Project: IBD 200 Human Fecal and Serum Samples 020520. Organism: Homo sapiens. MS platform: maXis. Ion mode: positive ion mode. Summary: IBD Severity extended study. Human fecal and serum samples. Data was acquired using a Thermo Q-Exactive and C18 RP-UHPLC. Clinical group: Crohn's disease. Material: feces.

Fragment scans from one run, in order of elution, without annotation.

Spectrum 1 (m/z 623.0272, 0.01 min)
623.0321 (100), 540.0046 (80), 477.9890 (33), 558.0158 (28), 475.9930 (17), 455.9852 (15), 393.9689 (11), 413.9753 (10), 541.0073 (8), 415.9732 (8), 331.9522 (7), 478.9884 (7), 351.9570 (6), 457.9818 (4), 371.9677 (4)

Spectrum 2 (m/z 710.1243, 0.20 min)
89.1056 (100), 72.0797 (57), 708.0137 (12), 602.0187 (10), 90.1096 (10), 689.9998 (6), 73.0842 (5)

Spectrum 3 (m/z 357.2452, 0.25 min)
357.2470 (100), 84.0793 (59), 124.0721 (47), 229.1515 (46), 142.0838 (40), 70.0644 (39), 168.0863 (20), 242.1461 (18), 207.1098 (16), 152.0690 (14), 179.1155 (11), 173.1248 (11), 156.1013 (9), 170.0797 (8), 101.1058 (7), 224.1370 (7), 112.1100 (7), 96.0814 (6), 130.0851 (6), 72.0813 (6), 246.1766 (5), 298.1721 (5), 110.0936 (5), 270.1776 (5), 243.1540 (5), 97.0266 (4), 141.0975 (4)

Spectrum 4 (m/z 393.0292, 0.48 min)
156.9784 (100), 174.9890 (81), 192.9992 (46), 138.9674 (18), 275.0055 (15), 110.9735 (9), 211.0093 (6), 175.9921 (6), 157.9825 (4), 293.0164 (3), 128.9844 (3), 146.9932 (3), 256.9929 (2), 194.0018 (2)

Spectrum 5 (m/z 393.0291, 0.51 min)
156.9778 (100), 174.9889 (78), 192.9994 (69), 275.0054 (14), 138.9695 (10), 293.0156 (6), 110.9723 (5), 211.0109 (5)

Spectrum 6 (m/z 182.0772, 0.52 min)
91.0524 (100), 107.0471 (30), 95.0472 (29), 119.0468 (25), 77.0371 (18), 136.0732 (12), 123.0424 (10), 105.0426 (8), 92.0558 (6), 118.0622 (6), 65.0377 (5), 109.0631 (3), 117.0561 (2), 108.0510 (2), 78.0393 (2), 94.0388 (2), 96.0506 (2)

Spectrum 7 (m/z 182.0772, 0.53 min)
91.0523 (100), 95.0473 (30), 107.0469 (26), 77.0373 (20), 119.0472 (16), 105.0422 (13), 123.0412 (7), 136.0734 (7), 65.0380 (7), 92.0562 (6), 120.0526 (3), 94.0394 (3), 118.0636 (2)

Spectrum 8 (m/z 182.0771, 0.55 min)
91.0523 (100), 95.0471 (29), 77.0374 (28), 107.0472 (27), 119.0474 (17), 105.0432 (9), 136.0729 (8), 65.0375 (6), 123.0417 (6), 92.0555 (5), 56.9417 (4), 118.0626 (3), 94.0389 (3), 117.0542 (2), 103.0511 (2), 97.9656 (2)

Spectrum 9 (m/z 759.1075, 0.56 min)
622.0291 (100), 121.0626 (28), 138.0883 (24), 623.0296 (16), 122.0658 (5), 139.0928 (3), 624.0334 (3)

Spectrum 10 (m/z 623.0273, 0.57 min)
623.0327 (100), 540.0052 (78), 558.0156 (28), 477.9862 (25), 455.9830 (12), 393.9681 (12), 475.9913 (11), 415.9692 (10), 541.0089 (8), 351.9566 (6), 331.9514 (6), 413.9724 (6), 457.9779 (5), 353.9556 (4)

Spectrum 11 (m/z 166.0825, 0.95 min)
103.0522 (100), 120.0786 (44), 77.0376 (35), 105.0429 (20), 91.0530 (20), 95.0470 (12), 79.0522 (9), 104.0555 (6), 102.0444 (6), 118.0632 (5), 84.9584 (5), 121.0812 (5), 119.0704 (4), 93.0685 (4), 92.0572 (2)

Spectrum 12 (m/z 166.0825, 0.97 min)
103.0521 (100), 77.0372 (41), 120.0789 (37), 105.0424 (21), 91.0523 (18), 95.0477 (12), 79.0525 (8), 104.0555 (7), 93.0683 (5), 118.0635 (4), 102.0445 (4), 119.0707 (3), 84.9580 (3), 121.0813 (3), 78.0407 (2)

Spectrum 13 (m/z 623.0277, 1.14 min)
623.0324 (100), 540.0048 (85), 477.9867 (28), 558.0159 (26), 475.9913 (18), 393.9673 (16), 455.9866 (11), 413.9742 (10), 415.9717 (10), 541.0030 (9), 331.9481 (6), 289.9420 (4), 457.9861 (4), 351.9579 (4), 416.9558 (4)

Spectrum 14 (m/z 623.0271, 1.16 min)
623.0311 (100), 540.0053 (91), 477.9893 (25), 558.0168 (23), 475.9920 (16), 455.9867 (16), 541.0073 (13), 415.9717 (12), 393.9674 (10), 413.9761 (10), 331.9496 (6), 559.0180 (5), 457.9827 (5), 351.9609 (4), 478.9898 (4), 395.9673 (4)

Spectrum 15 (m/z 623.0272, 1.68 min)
623.0312 (100), 540.0057 (85), 477.9883 (33), 558.0176 (27), 475.9911 (14), 455.9854 (13), 415.9677 (12), 541.0095 (11), 393.9712 (11), 413.9788 (8), 289.9412 (7), 331.9479 (7), 559.0193 (5), 291.9345 (4), 457.9777 (4), 351.9591 (4)

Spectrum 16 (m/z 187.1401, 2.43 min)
86.0950 (100), 128.1049 (11), 72.9357 (10), 69.0690 (9), 87.0978 (9), 116.9644 (9), 76.9522 (5), 97.9668 (5)

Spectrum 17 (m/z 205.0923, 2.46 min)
118.0632 (100), 115.0503 (62), 143.0697 (58), 117.0552 (32), 146.0563 (31), 142.0613 (26), 91.0527 (25), 130.0632 (25), 132.0773 (19), 144.0760 (18), 170.0565 (12), 119.0664 (10), 159.0895 (9), 89.0351 (7), 128.0442 (6), 160.0729 (5), 140.0491 (5), 155.0574 (4)

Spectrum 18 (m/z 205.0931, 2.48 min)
118.0629 (100), 115.0518 (47), 143.0704 (47), 117.0551 (32), 146.0574 (30), 91.0528 (25), 142.0626 (23), 144.0771 (21), 130.0628 (21), 132.0782 (17), 170.0565 (10), 116.0569 (8), 119.0653 (8), 159.0890 (5), 131.0678 (4), 127.0543 (3), 147.0626 (3), 133.0815 (3), 158.0804 (3), 77.0376 (3), 155.0578 (3), 128.0484 (2), 89.0367 (2)

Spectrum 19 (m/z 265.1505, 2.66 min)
145.0257 (100), 117.0312 (96), 177.0530 (67), 89.0373 (52), 149.0575 (26), 178.0547 (12), 72.0805 (8), 84.0783 (8), 146.0325 (6), 151.0690 (6), 84.9569 (5), 93.0685 (5), 134.0346 (5), 118.0323 (5)

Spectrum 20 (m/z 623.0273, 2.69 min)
623.0325 (100), 540.0056 (86), 477.9891 (33), 558.0161 (33), 393.9677 (15), 475.9911 (13), 455.9871 (12), 413.9762 (11), 415.9698 (10), 541.0071 (8), 331.9538 (6), 351.9558 (5), 457.9799 (4)

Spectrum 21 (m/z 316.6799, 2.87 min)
239.1465 (100), 116.0678 (60), 70.0632 (21), 180.1001 (18), 150.0892 (17), 240.1533 (13), 72.0789 (12), 211.1533 (12), 97.0252 (12), 216.1216 (10), 86.0961 (10), 85.0284 (9), 240.1283 (9), 185.0928 (9), 256.1757 (9), 169.1058 (9), 157.1071 (8), 173.1282 (8), 112.0396 (8), 115.0850 (7), 195.1114 (7), 203.1336 (7), 218.1360 (7), 129.0991 (7), 314.1337 (7), 140.0667 (7), 228.1762 (7), 193.1408 (6)

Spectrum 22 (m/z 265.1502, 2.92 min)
145.0257 (100), 117.0311 (72), 177.0521 (58), 149.0574 (31), 89.0370 (28), 120.0783 (16), 91.0530 (9), 134.0336 (9), 103.0521 (8), 118.0354 (6), 146.0279 (5), 178.9907 (4), 116.0691 (4), 135.0389 (4), 104.0540 (3), 239.0217 (3), 146.0585 (3), 178.0546 (3), 70.0644 (3), 78.0467 (3), 106.0409 (3), 202.9969 (2), 84.0431 (2)

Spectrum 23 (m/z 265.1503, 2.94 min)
145.0258 (100), 117.0312 (78), 177.0509 (54), 149.0566 (28), 120.0793 (23), 89.0362 (21), 84.0434 (17), 103.0527 (15), 116.0676 (11), 91.0523 (10), 70.0634 (8), 178.0548 (8), 118.0329 (8), 130.0487 (7), 134.0365 (7), 106.0383 (7), 130.9986 (7), 236.9410 (7), 72.0780 (5), 129.0457 (5), 141.0688 (5), 197.0130 (5)

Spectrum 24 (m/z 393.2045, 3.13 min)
393.2081 (100), 216.0874 (14), 120.0807 (8), 240.0871 (7), 84.0783 (5), 300.1057 (4), 136.0713 (4), 247.9265 (4), 237.0382 (4)

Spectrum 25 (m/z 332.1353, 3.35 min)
288.1485 (100), 245.1058 (81), 332.1386 (49), 314.1279 (23), 289.1507 (19), 204.0673 (13), 268.1447 (13), 246.1098 (10), 231.0902 (8), 315.1320 (6), 173.1262 (6), 205.0737 (6), 203.0576 (5), 232.0953 (4), 86.0963 (3), 191.0562 (3), 286.1356 (3), 231.0534 (3), 227.1027 (3), 202.0519 (3), 271.0839 (3), 229.0806 (2), 269.1473 (2), 215.0655 (2), 239.1367 (2), 213.1023 (2)

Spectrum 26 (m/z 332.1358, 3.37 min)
245.1057 (100), 205.0749 (37), 203.0597 (36), 204.0660 (31), 288.1470 (30), 231.0539 (29), 332.1395 (27), 314.1280 (22), 246.1093 (22), 231.0897 (19), 191.0589 (12), 189.0425 (10), 225.0997 (9), 202.0617 (7), 289.1553 (7), 136.0519 (6), 227.1019 (6), 217.0752 (6), 176.0731 (5), 163.0602 (5), 243.0922 (5), 169.0710 (5), 229.0735 (5), 218.0834 (5), 156.0681 (5), 232.0919 (4), 315.1339 (4), 239.1089 (4)

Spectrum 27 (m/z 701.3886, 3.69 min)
701.3914 (100), 118.9726 (4)

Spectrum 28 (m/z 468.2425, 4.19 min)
344.1694 (100), 345.1711 (26), 343.1662 (18), 285.1568 (16), 99.9841 (12), 287.1626 (11), 468.2402 (8), 355.1511 (8), 218.0587 (7), 157.0730 (6), 284.1447 (6), 226.1379 (6), 156.0741 (6)

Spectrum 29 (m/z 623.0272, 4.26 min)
623.0307 (100), 540.0063 (87), 477.9877 (33), 558.0164 (30), 475.9933 (16), 393.9684 (15), 455.9863 (15), 415.9722 (13), 331.9535 (11), 413.9765 (10), 541.0152 (10), 351.9614 (7), 559.0153 (5), 248.9804 (4), 291.9370 (4), 457.9794 (4)

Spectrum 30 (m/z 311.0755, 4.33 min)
108.0427 (100), 156.0742 (97), 92.0475 (82), 156.0088 (41), 154.0584 (22), 173.0559 (22), 141.0500 (15), 157.0790 (13), 245.1001 (11), 230.0763 (10), 125.0571 (7), 155.0650 (6), 127.0492 (6), 109.0462 (5), 110.0600 (5), 139.0413 (4), 158.0070 (4), 124.0498 (4), 93.0511 (4), 140.0476 (4), 65.0400 (4), 204.9283 (4), 85.0268 (4), 80.0469 (3), 156.0422 (3), 157.0098 (3), 173.0856 (3)

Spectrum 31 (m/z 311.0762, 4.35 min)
156.0742 (100), 108.0425 (63), 92.0482 (40), 156.0090 (23), 154.0585 (15), 173.0541 (12), 157.0764 (8), 245.1010 (7), 218.0211 (7), 230.0771 (6), 155.0648 (6), 141.0507 (6), 65.0371 (5), 127.0487 (5), 109.0453 (4), 80.0485 (4), 311.0791 (4), 93.0524 (3), 110.0570 (3), 246.1029 (3), 99.0535 (2), 126.0593 (2), 157.0129 (2), 158.0013 (2)

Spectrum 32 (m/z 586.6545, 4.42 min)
343.1629 (100), 467.2389 (18), 466.2342 (12), 344.1650 (7), 465.2182 (3), 468.2487 (3), 464.2161 (2), 133.0860 (2), 177.1079 (2), 89.0590 (2)

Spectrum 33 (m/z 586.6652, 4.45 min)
343.1646 (100), 467.2410 (17), 344.1654 (16), 466.2305 (12), 464.2135 (9), 465.2248 (8), 468.2454 (5), 586.6611 (3), 89.0573 (2)

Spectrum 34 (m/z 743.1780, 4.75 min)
133.0834 (100), 89.0585 (70), 177.1095 (54), 124.0786 (39), 144.0753 (31), 102.0662 (27), 166.0876 (21), 199.1201 (20), 210.1118 (19), 221.1371 (18), 188.1002 (18), 134.0864 (17), 146.0892 (15), 168.1053 (12), 155.0976 (12), 254.1375 (11), 232.1275 (10), 263.1447 (9), 178.1144 (9), 159.0998 (8), 117.0914 (8), 243.1140 (8), 87.0411 (8), 243.1525 (8), 644.0185 (8), 265.1573 (7), 743.1759 (7), 355.2576 (7)

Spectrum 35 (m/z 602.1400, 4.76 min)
133.0834 (100), 89.0579 (72), 177.1099 (52), 102.0658 (43), 124.0782 (27), 73.0271 (21), 80.0531 (17), 146.0904 (17), 166.0873 (15), 144.0749 (13), 131.0677 (11), 525.2881 (9), 117.0891 (7), 155.0992 (7), 87.0418 (7), 221.1334 (7), 113.0559 (7), 188.1021 (6), 393.2093 (6), 199.0879 (6), 437.2336 (6), 178.1131 (5), 254.1415 (5), 210.1186 (5), 481.2585 (5), 190.1171 (5), 569.3112 (5), 331.1778 (4)

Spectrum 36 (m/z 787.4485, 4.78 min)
133.0839 (100), 177.1112 (53), 89.0582 (42), 221.1340 (26), 188.0995 (23), 210.1135 (21), 243.1446 (20), 168.1055 (15), 178.1109 (15), 87.0447 (15), 146.0921 (15), 155.0968 (13), 175.0901 (13), 80.0549 (13), 265.1599 (12), 102.0640 (11), 113.0584 (10), 283.1794 (9), 117.0885 (9), 90.0641 (9), 124.0777 (9), 309.1853 (9), 199.1253 (8), 323.8453 (7), 622.0182 (6), 254.1431 (6), 313.6783 (6), 169.0815 (6)

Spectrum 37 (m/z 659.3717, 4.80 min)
133.0834 (100), 124.0783 (46), 177.1087 (46), 89.0580 (46), 102.0661 (30), 144.0738 (25), 146.0901 (24), 166.0873 (23), 221.1356 (19), 155.0969 (15), 188.0994 (13), 168.1044 (12), 210.1135 (11), 199.1227 (11), 87.0429 (10), 80.0529 (9), 254.1388 (9), 232.1274 (8), 175.0943 (7), 134.0867 (7), 276.1499 (7), 178.1122 (6), 243.1479 (6), 190.1176 (5), 265.1571 (5), 309.1875 (4), 117.0885 (4), 159.0966 (4)

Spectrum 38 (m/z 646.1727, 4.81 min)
133.0833 (100), 89.0578 (86), 177.1099 (54), 102.0648 (42), 124.0785 (38), 146.0923 (30), 166.0878 (27), 144.0737 (26), 80.0529 (23), 87.0416 (20), 73.0271 (19), 117.0877 (14), 232.1255 (13), 221.1374 (12), 188.1004 (12), 168.1036 (12), 155.0953 (10), 113.0559 (8), 349.1833 (6), 644.0135 (6), 210.1160 (6), 243.1147 (6), 277.0930 (6), 262.1253 (5), 131.0674 (5), 134.0862 (5), 254.1397 (5), 111.0707 (5)

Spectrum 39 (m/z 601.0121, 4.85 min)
133.0831 (100), 89.0582 (59), 177.1102 (59), 124.0781 (45), 102.0653 (44), 146.0917 (24), 221.1348 (21), 166.0882 (20), 144.0743 (18), 188.1002 (17), 168.1042 (17), 155.0971 (14), 80.0528 (14), 87.0430 (13), 210.1135 (12), 254.1400 (11), 232.1270 (8), 199.1229 (8), 73.0269 (8), 134.0868 (7), 175.0911 (6), 131.0683 (6), 117.0884 (5), 525.2873 (5), 265.1620 (5), 437.2340 (4), 190.1167 (4), 111.0704 (4)

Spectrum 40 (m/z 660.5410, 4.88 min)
89.0580 (100), 133.0827 (95), 177.1098 (57), 144.0744 (32), 124.0780 (27), 80.0525 (26), 166.0878 (24), 210.1135 (24), 73.0267 (23), 102.0654 (19), 87.0424 (17), 221.1324 (15), 146.0904 (14), 188.1013 (14), 168.1039 (13), 190.1167 (12), 525.2886 (11), 331.1660 (10), 235.7877 (10), 657.3723 (8), 199.0898 (8), 551.3074 (8), 375.1948 (8), 437.2302 (8), 254.1386 (7), 131.0671 (7), 419.2295 (6), 393.2074 (6)

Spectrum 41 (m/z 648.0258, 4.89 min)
133.0835 (100), 177.1097 (79), 89.0582 (50), 124.0780 (46), 102.0657 (45), 155.0961 (42), 146.0914 (37), 221.1335 (32), 166.0859 (30), 144.0743 (28), 188.1012 (22), 168.1035 (21), 199.1235 (18), 232.1250 (17), 80.0541 (17), 87.0420 (15), 210.1119 (15), 190.1152 (11), 175.0922 (10), 73.0261 (10), 265.1605 (10), 134.0857 (10), 437.2385 (9), 309.1865 (8), 117.0896 (7), 131.0670 (7), 254.1398 (7), 178.1122 (6)

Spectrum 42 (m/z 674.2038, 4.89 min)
133.0834 (100), 177.1099 (59), 89.0575 (42), 144.0751 (35), 188.0989 (33), 124.0782 (25), 146.0904 (21), 221.1348 (20), 166.0885 (16), 155.0959 (15), 87.0421 (15), 102.0660 (14), 254.1421 (14), 206.7726 (11), 117.0888 (11), 210.1116 (11), 232.1255 (11), 235.7913 (11), 265.1632 (10), 175.0891 (10), 134.0889 (10), 168.1061 (10), 73.0647 (7), 279.8139 (7), 243.1210 (6), 270.8926 (6), 309.1807 (6), 236.1298 (6)

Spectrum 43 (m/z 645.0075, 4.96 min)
645.0169 (100), 133.0848 (49), 102.0648 (43), 177.1093 (42), 146.0895 (37), 73.0626 (26), 221.1348 (23), 214.1021 (21), 598.2428 (20)

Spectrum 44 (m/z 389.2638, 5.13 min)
353.2443 (100), 197.1304 (64), 133.0980 (61), 145.0998 (60), 335.2356 (60), 157.0989 (59), 159.1133 (56), 185.1294 (49), 95.0838 (47), 143.0827 (45), 317.2257 (44), 105.0681 (41), 183.1145 (40), 109.0997 (35), 227.1402 (35), 245.1514 (35), 354.2496 (34), 147.1141 (34), 175.1073 (33), 209.1310 (32), 225.1614 (32), 119.0833 (29), 235.1462 (28), 93.0677 (28), 131.0845 (27), 211.1448 (27), 155.0842 (26), 169.0991 (26)

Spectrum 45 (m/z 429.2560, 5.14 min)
429.2590 (100), 427.2146 (4), 353.2472 (3), 147.1140 (2), 391.1931 (2), 357.0540 (2), 95.0836 (2), 373.2766 (2), 213.1563 (1), 159.1143 (1), 354.2533 (1), 285.1811 (1)

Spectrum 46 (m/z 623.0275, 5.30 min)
540.0050 (100), 623.0317 (100), 477.9872 (42), 558.0163 (31), 475.9932 (22), 393.9660 (18), 455.9878 (18), 415.9698 (12), 541.0027 (12), 413.9726 (7), 290.9278 (7), 351.9568 (6), 457.9811 (6), 331.9518 (5)

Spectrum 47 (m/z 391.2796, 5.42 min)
355.2607 (100), 213.1620 (69), 133.0985 (44), 119.0832 (42), 161.1300 (38), 159.1144 (34), 105.0669 (31), 145.0993 (31), 147.1146 (27), 107.0834 (25), 157.0978 (22), 135.1142 (21), 171.1145 (21), 95.0839 (20), 356.2634 (19), 131.0846 (18), 93.0682 (16), 199.1464 (16), 81.0675 (14), 91.0533 (13), 273.1813 (13), 121.0974 (12), 211.1454 (12), 175.1451 (11), 148.1182 (11), 185.1281 (11), 214.1630 (11), 337.2529 (11)

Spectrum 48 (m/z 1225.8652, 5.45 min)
817.5845 (100), 818.5882 (52), 373.2725 (36), 819.5914 (15), 799.5734 (12), 355.2621 (9), 374.2758 (8), 800.5771 (6), 391.2826 (5), 820.5947 (2), 781.5646 (2), 356.2654 (2)

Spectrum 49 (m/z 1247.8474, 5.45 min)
839.5661 (100), 840.5699 (51), 431.2752 (21), 841.5727 (14), 432.2793 (5), 817.5840 (5), 818.5888 (5), 632.4133 (4), 855.5332 (3), 632.9161 (3), 842.5772 (3), 373.2730 (3), 836.5573 (2), 856.5331 (2)

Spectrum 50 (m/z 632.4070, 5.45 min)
355.2610 (100), 373.2717 (45), 356.2650 (27), 374.2756 (11), 465.2499 (11), 428.2663 (7), 437.2722 (7), 431.2759 (5), 447.2424 (5), 632.4122 (4), 337.2505 (4), 410.2554 (4), 419.2627 (4), 623.9077 (4), 466.2542 (3), 428.7663 (3), 623.4057 (3), 375.2789 (3), 391.2856 (2), 614.4028 (2), 357.2652 (2), 437.7731 (2), 614.9028 (2)

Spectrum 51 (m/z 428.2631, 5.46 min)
355.2613 (100), 356.2653 (28), 373.2704 (7), 245.1501 (4), 357.2669 (3), 411.2194 (3), 337.2500 (2), 374.2755 (2), 213.1613 (2), 147.1142 (2)
